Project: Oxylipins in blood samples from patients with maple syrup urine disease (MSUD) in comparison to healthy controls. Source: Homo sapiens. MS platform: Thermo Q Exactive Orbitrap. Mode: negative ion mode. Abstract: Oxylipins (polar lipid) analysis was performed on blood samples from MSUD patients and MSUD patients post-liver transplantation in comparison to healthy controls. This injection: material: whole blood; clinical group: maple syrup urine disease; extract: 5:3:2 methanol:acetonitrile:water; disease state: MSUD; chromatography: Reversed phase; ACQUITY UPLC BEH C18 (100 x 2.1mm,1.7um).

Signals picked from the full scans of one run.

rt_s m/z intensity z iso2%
137 156.980 1.5e5 - -
137 243.124 1.1e5 - -
137 448.213 1.0e5 - -
137 113.988 7.3e4 - -
137 542.215 7.3e4 - -
137 239.091 4.7e4 - -
137 126.929 4.0e4 - -
137 244.998 3.9e4 - -
137 160.975 2.1e5 - -
137 131.034 1.5e5 - -
137 525.271 1.2e5 - -
137 474.192 1.1e5 1 -
137 213.015 8.2e4 - -
137 602.194 6.8e4 - -
137 115.075 5.0e4 - -
137 264.966 3.9e4 - -
137 343.094 3.9e4 - -
138 200.986 4.0e4 - -
138 213.074 1.8e5 - -
138 159.938 5.1e4 - -
138 203.045 5.0e4 - -
138 249.978 4.0e4 - -
139 161.021 3.0e5 - -
139 385.224 1.1e5 - -
139 275.045 8.3e4 - -
139 343.213 5.3e4 - -
139 299.150 5.1e4 - -
139 389.182 4.9e4 - -
139 237.113 4.1e4 - -
139 180.921 4.1e4 - -
139 405.192 2.7e5 1 -
139 446.197 2.1e5 1 -
139 143.107 1.2e5 - -
139 329.176 7.7e4 - -
139 411.185 7.5e4 - -
139 345.146 7.1e4 - -
139 427.180 5.6e4 - -
140 273.135 9.2e4 - -
140 165.836 7.5e4 - -
140 586.199 4.7e4 - -
140 277.108 4.2e4 - -
140 592.290 4.2e4 - -
140 369.229 4.0e4 - -
140 480.178 8.6e4 - -
140 256.059 8.2e4 - -
140 167.107 3.9e4 - -
140 188.071 2.0e5 - -
141 614.332 1.3e5 1 -
141 225.113 9.6e4 - -
141 330.118 5.0e4 - -
141 211.134 4.2e4 - -
141 268.869 4.1e4 - -
141 463.256 9.5e4 - -
141 526.279 7.6e4 - -
141 231.124 5.3e4 - -
141 255.124 4.8e4 - -
141 180.066 4.8e4 - -
141 174.963 3.9e4 - -
141 397.178 6.5e4 - -
141 331.192 4.6e4 - -
142 231.033 4.9e4 - -
142 391.152 4.8e4 - -
142 375.156 4.3e4 - -
142 169.086 1.7e5 - -
143 387.185 3.0e5 1 -
143 143.034 5.1e4 - -
143 160.982 3.8e4 - -
143 498.192 1.4e5 1 -
143 481.245 1.4e5 1 -
143 204.966 8.1e4 - -
143 223.094 6.9e4 - -
143 301.120 6.0e4 - -
143 647.237 5.3e4 - -
143 206.033 5.2e4 - -
143 431.120 4.9e4 - -
143 631.242 1.9e5 1 -
143 363.120 1.0e5 - -
143 548.263 4.6e4 - -
143 139.058 4.1e4 - -
144 227.038 2.6e5 - -
144 541.266 1.0e5 - -
144 510.189 9.3e4 - -
144 539.250 8.1e4 - -
144 166.050 5.1e4 - -
144 610.190 4.8e4 - -
144 224.027 4.3e4 - -
144 243.160 4.0e4 - -
144 520.173 3.9e4 - -
144 546.248 3.8e4 - -
144 223.028 3.0e5 - -
144 257.140 1.0e5 - -
144 365.143 9.6e4 - -
144 484.734 8.9e4 2 -
144 241.039 7.7e4 - -
144 196.061 6.8e4 - -
144 116.931 5.2e4 - -
144 116.924 4.7e4 - -
144 264.966 3.9e4 - -
144 632.286 5.8e4 - -
145 385.170 2.4e5 1 -
145 269.130 3.4e5 1 -
145 564.258 1.2e5 1 -
145 182.988 1.0e5 - -
145 373.104 6.7e4 - -
145 403.089 5.1e4 - -
145 175.959 2.0e5 - -
145 213.113 1.9e5 - -
145 397.072 5.7e4 - -
145 152.034 4.9e4 - -
145 174.963 4.0e4 - -
145 217.098 3.8e4 - -
146 160.975 2.2e5 - -
146 527.214 8.5e4 - -
146 357.110 8.4e4 - -
146 317.864 4.1e4 - -
146 227.129 3.6e5 1 -
146 198.040 1.2e5 - -
146 182.045 8.2e4 - -
146 228.103 5.7e4 - -
147 253.098 3.3e5 1 -
147 343.130 2.0e5 1 -
147 236.096 1.6e5 - -
147 502.224 1.5e5 1 -
147 472.661 1.4e5 2 -
147 116.931 5.0e4 - -
147 307.080 4.6e4 - -
147 216.919 4.2e4 - -
147 232.931 3.9e4 - -
147 224.056 9.4e4 - -
147 639.247 9.3e4 - -
147 345.110 8.6e4 - -
148 267.114 5.6e4 - -
148 250.033 4.1e4 - -
148 159.102 3.8e5 1 -
148 227.090 4.7e4 - -
148 422.191 4.0e4 - -
148 367.159 3.9e4 - -
148 285.125 3.9e4 - -
148 131.983 3.9e4 - -
148 244.998 3.8e4 - -
148 259.112 1.6e5 - -
148 187.133 8.8e4 - -
149 228.160 3.8e5 1 -
149 365.197 1.0e5 - -
149 391.213 7.9e4 - -
149 149.060 6.6e4 - -
149 437.150 6.4e4 - -
149 415.125 5.9e4 - -
150 211.097 7.4e4 - -
150 150.055 1.2e5 - -
150 203.004 6.7e4 - -
150 522.248 6.1e4 - -
150 333.110 5.5e4 - -
150 230.140 1.6e5 - -
150 279.614 1.4e5 2 -
150 510.189 1.1e5 - -
150 632.204 1.0e5 - -
150 461.240 6.2e4 - -
150 508.173 4.3e4 - -
151 371.190 1.2e5 - -
151 424.155 8.3e4 - -
151 176.951 4.6e4 - -
152 180.972 1.6e5 - -
152 229.054 1.2e5 - -
152 239.129 7.9e4 - -
152 151.988 4.4e4 - -
152 341.115 1.4e5 - -
152 656.287 1.3e5 1 -
152 315.099 1.2e5 - -
152 232.922 6.2e4 - -
152 550.184 6.0e4 - -
152 467.192 4.4e4 - -
153 156.998 1.1e5 - -
153 125.096 7.2e4 - -
153 413.255 3.9e4 - -
153 598.325 9.1e4 - -
153 397.169 8.0e4 - -
153 205.086 4.4e4 - -
154 165.055 1.4e5 - -
154 288.620 9.3e4 - -
154 393.229 9.3e4 - -
154 287.150 1.3e5 - -
154 335.102 3.6e5 1 -
154 397.072 6.4e4 - -
154 403.089 6.0e4 - -
155 389.136 9.1e4 - -
155 116.924 5.1e4 - -
155 191.118 4.7e4 - -
155 327.136 1.1e5 - -
155 411.239 9.2e4 - -
155 239.090 7.0e4 - -
155 172.105 5.9e4 - -
155 450.168 4.6e4 - -
155 281.140 4.4e4 - -
156 149.047 1.1e5 - -
156 104.952 8.2e4 - -
156 271.155 4.0e4 - -
156 417.213 4.0e4 - -
156 309.102 3.8e4 - -
157 492.178 4.4e5 1 -
157 514.160 5.5e4 - -
157 658.302 9.1e4 - -
157 597.236 7.6e4 - -
157 293.140 4.1e4 - -
157 255.822 5.0e4 - -
157 249.978 4.6e4 - -
158 179.055 9.5e4 - -
158 147.029 8.1e4 - -
158 213.041 5.5e4 - -
158 371.125 4.7e4 - -
158 325.202 3.9e4 - -
158 276.049 3.4e5 1 -
158 227.129 3.1e5 - -
158 618.958 1.7e5 1 -
158 283.155 1.2e5 - -
158 327.218 4.9e4 - -
158 662.148 4.2e4 - -
158 469.227 4.0e4 - -
158 126.030 3.9e4 - -
158 115.075 2.3e5 - -
158 338.020 8.4e4 - -
158 266.021 7.7e4 - -
158 200.129 5.3e4 - -
158 566.274 4.6e4 - -
158 344.036 4.1e4 - -
158 354.921 3.9e4 - -
159 329.115 3.1e5 1 -
159 503.134 5.3e4 - -
159 276.037 4.5e4 - -
159 102.932 4.0e4 - -
159 192.889 4.0e4 - -
159 435.146 3.4e5 1 -
159 460.213 1.3e5 1 -
159 425.906 1.1e5 - -
159 190.888 8.7e4 - -
159 244.908 8.0e4 - -
159 246.905 7.2e4 - -
159 257.819 6.4e4 - -
159 239.090 5.6e4 - -
159 497.117 5.5e4 - -
159 381.095 4.5e4 - -
159 180.921 4.1e4 - -
159 494.849 3.9e4 - -
159 335.102 4.0e5 1 -
159 500.208 2.5e5 1 -
159 160.975 2.2e5 - -
159 170.832 6.3e4 - -
159 373.980 6.3e4 - -
159 425.118 5.7e4 - -
159 220.941 4.5e4 - -
159 168.835 4.5e4 - -
159 188.887 4.0e4 - -
159 114.055 4.0e4 - -
159 275.018 3.8e4 - -
160 197.118 1.1e5 - -
160 269.094 3.9e4 - -
160 182.899 3.8e4 - -
160 403.089 7.4e4 - -
160 397.072 7.3e4 - -
160 415.198 6.8e4 - -
160 381.107 4.8e4 - -
161 253.098 6.7e4 - -
161 269.130 6.2e4 - -
161 474.228 5.0e4 - -
161 116.931 4.9e4 - -
161 197.807 4.8e4 - -
161 271.155 4.4e4 - -
162 333.207 3.9e5 1 -
162 160.975 2.2e5 - -
162 237.110 4.7e4 - -
163 327.135 1.8e5 - -
163 522.189 6.2e4 - -
163 413.218 5.8e4 - -
163 132.029 4.1e4 - -
163 252.073 1.1e5 - -
163 273.135 6.4e4 - -
163 221.118 5.3e4 - -
164 160.975 2.2e5 - -
164 193.035 1.6e5 - -
164 336.658 6.2e4 - -
164 159.884 4.9e4 - -
164 259.014 3.9e4 - -
165 373.141 3.2e5 1 -
165 287.952 8.1e4 - -
165 179.071 7.0e4 - -
165 395.123 4.2e4 - -
165 174.963 4.0e4 - -
165 193.069 4.1e4 - -
165 616.291 2.3e5 - -
165 639.247 9.4e4 - -
165 472.213 7.9e4 - -
165 472.662 6.5e4 - -
165 597.236 4.1e4 - -
166 343.130 1.8e5 1 -
166 371.125 8.7e4 - -
166 446.292 3.9e4 - -
166 283.109 1.3e5 - -
166 239.119 5.6e4 - -
166 184.889 5.2e4 - -
166 159.102 4.2e5 - -
166 218.982 4.0e5 - -
166 337.143 2.5e5 1 -
166 629.226 1.2e5 1 -
166 161.012 1.1e5 - -
166 145.035 8.0e4 - -
166 617.295 8.0e4 - -
166 114.950 6.7e4 - -
166 132.980 5.6e4 - -
166 209.118 5.0e4 - -
166 437.162 4.9e4 - -
166 225.149 4.9e4 - -
166 174.947 4.1e4 - -
166 638.275 3.9e4 - -
167 310.164 3.1e5 1 -
167 159.978 2.9e5 - -
167 356.924 5.1e4 - -
167 300.135 5.1e4 - -
167 775.680 5.9e4 - -
167 264.158 4.5e4 - -
167 450.167 4.1e4 - -
167 474.228 4.8e4 - -
167 222.113 4.3e4 - -
168 157.086 4.1e5 - -
168 421.155 1.1e5 - -
168 201.149 5.6e4 - -
168 331.130 4.6e4 - -
168 225.074 4.3e4 - -
168 254.103 3.9e4 - -
168 423.152 3.9e4 - -
169 431.229 1.0e5 - -
169 205.134 6.0e4 - -
169 370.232 4.6e4 - -
169 522.189 1.7e5 1 -
169 325.202 5.8e4 - -
169 469.227 4.3e4 - -
170 514.285 4.3e5 1 -
170 369.228 1.7e5 - -
170 221.118 4.3e4 - -
170 251.096 1.1e5 - -
170 286.970 6.7e4 - -
170 142.995 4.5e4 - -
171 213.113 4.4e5 1 -
171 141.091 1.0e5 - -
171 190.948 4.4e4 - -
171 255.124 1.0e5 - -
171 268.983 8.4e4 - -
172 188.951 4.8e4 - -
172 510.254 1.5e5 1 -
172 343.130 1.4e5 - -
172 445.245 1.4e5 1 -
172 301.166 1.2e5 - -
172 371.244 6.6e4 - -
173 254.623 2.8e5 - -
173 241.144 9.7e4 - -
173 427.216 9.5e4 - -
173 467.265 3.8e4 - -
173 249.113 1.9e5 - -
173 497.240 6.2e4 - -
173 172.105 5.1e4 - -
173 174.963 4.0e4 - -
173 495.224 3.9e4 - -
173 159.981 4.8e4 - -
175 280.622 2.3e5 2 -
175 127.112 1.9e5 - -
175 548.263 1.1e5 1 -
175 239.090 9.8e4 - -
175 301.061 4.7e4 - -
175 215.051 8.0e4 - -
175 327.099 5.9e4 - -
175 528.264 4.5e4 - -
175 125.096 4.4e4 - -
175 289.070 8.5e4 - -
176 499.133 6.1e4 - -
176 257.140 4.1e4 - -
176 275.018 3.9e4 - -
176 437.162 3.6e5 1 -
176 367.213 1.3e5 - -
176 197.118 9.3e4 - -
176 427.133 6.6e4 - -
176 618.307 5.5e4 - -
176 505.150 4.8e4 - -
176 200.986 4.1e4 - -
176 508.268 3.9e4 - -
176 565.302 1.7e5 1 -
176 471.242 4.0e4 - -
177 173.117 4.0e5 1 -
177 199.133 1.5e5 - -
177 164.943 4.2e4 - -
178 283.109 2.2e5 1 -
178 241.106 5.8e4 - -
178 311.000 5.6e4 - -
178 450.167 4.2e4 - -
178 174.962 3.9e4 - -
179 327.218 1.8e5 - -
179 205.134 7.0e4 - -
179 448.307 7.4e4 - -
179 175.027 4.3e4 - -
180 524.244 1.1e5 1 -
180 567.318 9.5e4 - -
180 271.192 3.9e4 - -
